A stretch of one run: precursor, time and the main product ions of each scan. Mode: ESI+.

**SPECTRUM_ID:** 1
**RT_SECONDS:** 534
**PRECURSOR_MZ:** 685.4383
m/z & Intensität \\
685.4388 & 100.0 \\
END

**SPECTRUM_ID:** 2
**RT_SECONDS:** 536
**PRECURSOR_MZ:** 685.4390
m/z & Intensität \\
685.4388 & 100.0 \\
END

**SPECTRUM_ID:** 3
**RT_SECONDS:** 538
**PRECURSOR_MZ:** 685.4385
m/z & Intensität \\
685.4387 & 100.0 \\
END

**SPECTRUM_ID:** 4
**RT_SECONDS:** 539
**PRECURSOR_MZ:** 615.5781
m/z & Intensität \\
123.0050 & 3.0 \\
186.9683 & 4.8 \\
190.9972 & 2.2 \\
193.0593 & 2.2 \\
195.0760 & 2.3 \\
197.0492 & 2.8 \\
209.0516 & 2.4 \\
255.1002 & 4.1 \\
293.1503 & 2.3 \\
433.1793 & 2.1 \\
441.1767 & 2.1 \\
559.4335 & 2.3 \\
613.3389 & 4.1 \\
613.5355 & 2.1 \\
615.5796 & 100.0 \\
END

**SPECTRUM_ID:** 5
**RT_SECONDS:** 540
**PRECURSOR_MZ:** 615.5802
m/z & Intensität \\
132.9523 & 3.0 \\
183.0376 & 2.1 \\
184.9544 & 2.5 \\
196.0753 & 1.9 \\
197.0519 & 2.4 \\
209.0500 & 2.5 \\
239.0685 & 2.2 \\
251.1034 & 2.0 \\
323.1263 & 2.6 \\
337.0929 & 2.2 \\
363.1060 & 2.1 \\
559.5007 & 2.4 \\
613.3354 & 2.7 \\
613.5222 & 2.6 \\
613.5571 & 3.3 \\
615.5809 & 100.0 \\
END

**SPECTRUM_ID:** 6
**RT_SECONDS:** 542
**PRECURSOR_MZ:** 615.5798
m/z & Intensität \\
64.9245 & 2.4 \\
109.0562 & 2.0 \\
123.0038 & 3.6 \\
172.9509 & 2.1 \\
195.0730 & 2.0 \\
196.9721 & 1.9 \\
197.0580 & 1.9 \\
211.0683 & 2.9 \\
295.1358 & 3.1 \\
329.1415 & 2.3 \\
341.1429 & 2.6 \\
529.0164 & 2.0 \\
613.3344 & 2.2 \\
613.4547 & 3.0 \\
615.5791 & 100.0 \\
END

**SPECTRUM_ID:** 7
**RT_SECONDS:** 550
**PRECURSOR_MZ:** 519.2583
m/z & Intensität \\
80.8998 & 0.9 \\
104.9506 & 1.8 \\
123.0017 & 0.6 \\
172.9471 & 0.6 \\
175.0017 & 1.0 \\
184.8589 & 2.3 \\
189.9444 & 0.6 \\
191.0035 & 0.6 \\
209.9183 & 0.6 \\
290.0565 & 0.6 \\
323.1181 & 0.7 \\
371.1540 & 1.0 \\
517.3453 & 1.2 \\
517.3806 & 2.5 \\
519.2573 & 100.0 \\
END

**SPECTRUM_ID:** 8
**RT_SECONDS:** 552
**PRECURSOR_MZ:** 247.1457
m/z & Intensität \\
107.0207 & 6.5 \\
107.9242 & 16.6 \\
124.0483 & 100.0 \\
125.0531 & 6.5 \\
148.0520 & 30.9 \\
165.0841 & 5.5 \\
184.8586 & 7.9 \\
END

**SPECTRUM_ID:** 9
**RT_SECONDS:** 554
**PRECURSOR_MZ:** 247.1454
m/z & Intensität \\
107.0174 & 12.1 \\
124.0480 & 100.0 \\
125.0490 & 3.8 \\
148.0533 & 25.9 \\
162.8825 & 3.5 \\
165.0801 & 4.9 \\
166.9795 & 3.4 \\
184.8572 & 4.9 \\
END

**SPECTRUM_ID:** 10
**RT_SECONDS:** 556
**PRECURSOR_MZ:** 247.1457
m/z & Intensität \\
80.8993 & 7.5 \\
83.0103 & 6.2 \\
107.0171 & 5.9 \\
107.9229 & 3.8 \\
124.0484 & 100.0 \\
125.0508 & 3.3 \\
148.0514 & 28.8 \\
149.0543 & 3.3 \\
165.0841 & 14.7 \\
184.8594 & 10.8 \\
END

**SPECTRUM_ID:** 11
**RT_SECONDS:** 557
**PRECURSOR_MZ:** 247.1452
m/z & Intensität \\
80.9019 & 3.5 \\
107.0183 & 13.1 \\
124.0483 & 100.0 \\
125.0508 & 13.5 \\
148.0531 & 45.7 \\
149.0547 & 7.2 \\
165.0814 & 11.8 \\
189.0855 & 4.8 \\
END

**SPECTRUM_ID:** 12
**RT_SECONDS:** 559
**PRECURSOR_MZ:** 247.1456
m/z & Intensität \\
83.0124 & 5.0 \\
107.0175 & 10.3 \\
124.0480 & 100.0 \\
125.0496 & 9.4 \\
148.0533 & 26.8 \\
149.0546 & 3.0 \\
165.0835 & 9.6 \\
189.0887 & 3.1 \\
END

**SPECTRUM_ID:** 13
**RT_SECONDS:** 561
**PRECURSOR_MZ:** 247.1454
m/z & Intensität \\
80.9005 & 4.5 \\
82.8960 & 3.0 \\
83.0120 & 7.0 \\
104.9493 & 4.2 \\
107.0177 & 6.4 \\
124.0483 & 100.0 \\
125.0514 & 6.3 \\
148.0519 & 27.8 \\
149.0566 & 2.8 \\
165.0821 & 12.1 \\
166.0837 & 2.1 \\
184.8616 & 2.5 \\
189.0840 & 1.4 \\
END

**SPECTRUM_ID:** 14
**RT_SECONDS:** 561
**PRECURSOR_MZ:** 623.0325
m/z & Intensität \\
64.9252 & 2.8 \\
104.9501 & 6.7 \\
146.9480 & 1.8 \\
172.9490 & 3.0 \\
186.9662 & 8.5 \\
188.9413 & 1.0 \\
214.9438 & 16.7 \\
226.8511 & 1.2 \\
228.9606 & 100.0 \\
229.9642 & 4.0 \\
230.9361 & 1.5 \\
230.9655 & 1.1 \\
240.9458 & 1.8 \\
244.9357 & 2.6 \\
254.9622 & 4.3 \\
268.9799 & 7.1 \\
287.9304 & 1.1 \\
308.8631 & 2.1 \\
310.9740 & 1.1 \\
348.8806 & 1.0 \\
351.9449 & 1.7 \\
378.9644 & 4.2 \\
392.9821 & 7.1 \\
393.9533 & 1.6 \\
393.9774 & 1.3 \\
455.9853 & 1.7 \\
460.9684 & 1.3 \\
475.9863 & 2.6 \\
477.9847 & 5.0 \\
540.0028 & 7.0 \\
541.0030 & 1.4 \\
558.0158 & 2.8 \\
623.0338 & 9.2 \\
END

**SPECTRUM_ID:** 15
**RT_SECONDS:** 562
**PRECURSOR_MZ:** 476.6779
m/z & Intensität \\
64.9243 & 4.2 \\
90.9318 & 1.9 \\
104.9498 & 25.6 \\
122.9670 & 1.8 \\
146.9446 & 3.4 \\
162.9185 & 3.8 \\
172.9476 & 13.8 \\
184.8606 & 10.4 \\
186.9665 & 46.9 \\
187.9708 & 3.4 \\
188.9384 & 1.5 \\
228.9604 & 100.0 \\
229.9644 & 6.4 \\
230.9174 & 10.0 \\
232.9120 & 3.0 \\
244.9314 & 12.3 \\
246.9310 & 5.2 \\
254.9636 & 10.7 \\
255.9691 & 2.3 \\
256.9673 & 2.4 \\
266.8719 & 7.7 \\
268.8863 & 1.6 \\
268.9768 & 10.9 \\
307.0936 & 2.1 \\
329.2251 & 2.8 \\
363.1645 & 2.9 \\
392.9803 & 2.0 \\
END

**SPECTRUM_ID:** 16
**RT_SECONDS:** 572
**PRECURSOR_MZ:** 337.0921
m/z & Intensität \\
90.9302 & 10.7 \\
104.9498 & 100.0 \\
116.9476 & 3.7 \\
172.9508 & 20.2 \\
186.9649 & 17.5 \\
187.9722 & 3.9 \\
198.9654 & 3.6 \\
215.9619 & 5.8 \\
256.2460 & 5.6 \\
274.9519 & 3.8 \\
292.9638 & 6.5 \\
335.1687 & 5.6 \\
337.0893 & 35.1 \\
END

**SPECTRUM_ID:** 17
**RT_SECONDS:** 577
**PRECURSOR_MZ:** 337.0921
m/z & Intensität \\
98.9325 & 33.4 \\
101.9071 & 13.0 \\
104.9487 & 5.3 \\
116.9454 & 34.8 \\
134.9593 & 29.7 \\
152.9174 & 5.7 \\
152.9728 & 26.9 \\
153.9546 & 5.2 \\
155.9527 & 6.4 \\
176.9609 & 6.9 \\
194.9721 & 11.7 \\
197.9489 & 18.9 \\
198.9644 & 6.1 \\
208.8614 & 6.1 \\
208.9388 & 9.1 \\
210.9356 & 5.0 \\
214.9382 & 5.5 \\
215.9594 & 25.7 \\
218.9519 & 8.4 \\
234.9352 & 9.9 \\
235.8696 & 5.9 \\
236.9610 & 10.8 \\
244.8873 & 7.5 \\
246.8844 & 13.6 \\
248.8794 & 7.8 \\
250.9529 & 11.4 \\
252.9497 & 14.1 \\
255.8784 & 4.9 \\
261.8754 & 5.7 \\
270.9359 & 5.6 \\
274.9560 & 26.6 \\
288.8956 & 15.8 \\
292.9675 & 100.0 \\
293.9718 & 6.0 \\
306.9144 & 8.5 \\
337.0941 & 30.0 \\
END

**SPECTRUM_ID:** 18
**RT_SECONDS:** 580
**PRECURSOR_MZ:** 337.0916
m/z & Intensität \\
98.9314 & 31.9 \\
101.9073 & 9.0 \\
116.9455 & 24.9 \\
119.9213 & 7.8 \\
134.9600 & 28.6 \\
137.9341 & 5.9 \\
152.9735 & 28.5 \\
155.9491 & 5.4 \\
179.9369 & 4.9 \\
186.8976 & 2.7 \\
194.9729 & 5.8 \\
196.9684 & 4.2 \\
197.9474 & 20.2 \\
198.9676 & 3.4 \\
200.9384 & 3.3 \\
210.9373 & 3.6 \\
212.9859 & 5.4 \\
215.9601 & 32.7 \\
216.9235 & 5.0 \\
218.9492 & 4.8 \\
234.9376 & 6.9 \\
236.9625 & 6.0 \\
250.9533 & 5.0 \\
252.9518 & 20.6 \\
256.9460 & 11.1 \\
257.9537 & 2.8 \\
270.9611 & 5.4 \\
274.9561 & 36.3 \\
278.9579 & 2.7 \\
292.9691 & 100.0 \\
293.9719 & 7.7 \\
294.9405 & 4.0 \\
296.9629 & 4.0 \\
310.9820 & 4.9 \\
330.9179 & 3.5 \\
337.0905 & 7.7 \\
END

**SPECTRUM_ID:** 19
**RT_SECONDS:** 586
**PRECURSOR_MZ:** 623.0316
m/z & Intensität \\
289.9254 & 4.0 \\
331.9411 & 5.7 \\
351.9478 & 5.2 \\
353.9449 & 3.7 \\
393.9605 & 12.6 \\
413.9687 & 8.9 \\
415.9665 & 8.1 \\
455.9828 & 11.3 \\
457.9761 & 4.7 \\
475.9887 & 17.2 \\
477.9827 & 25.9 \\
478.9831 & 4.6 \\
540.0025 & 77.4 \\
541.0062 & 9.7 \\
558.0142 & 27.4 \\
623.0312 & 100.0 \\
END

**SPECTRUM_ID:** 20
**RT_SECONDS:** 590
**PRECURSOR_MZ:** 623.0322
m/z & Intensität \\
331.9400 & 7.5 \\
351.9463 & 5.5 \\
393.9605 & 10.9 \\
413.9693 & 9.7 \\
415.9643 & 11.2 \\
455.9814 & 9.7 \\
457.9780 & 3.8 \\
475.9874 & 12.7 \\
477.9845 & 26.2 \\
540.0023 & 77.5 \\
541.0068 & 9.7 \\
558.0145 & 25.9 \\
623.0320 & 100.0 \\
END

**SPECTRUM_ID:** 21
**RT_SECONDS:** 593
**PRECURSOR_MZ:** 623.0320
m/z & Intensität \\
289.9259 & 5.1 \\
331.9373 & 7.7 \\
351.9480 & 5.8 \\
393.9604 & 15.1 \\
413.9700 & 12.2 \\
415.9618 & 9.4 \\
455.9821 & 12.4 \\
457.9771 & 4.4 \\
475.9894 & 17.3 \\
477.9836 & 32.1 \\
540.0032 & 78.2 \\
541.0075 & 11.0 \\
558.0147 & 29.6 \\
559.0177 & 4.2 \\
623.0317 & 100.0 \\
END

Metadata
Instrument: impact HD
Run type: pooled QC
Data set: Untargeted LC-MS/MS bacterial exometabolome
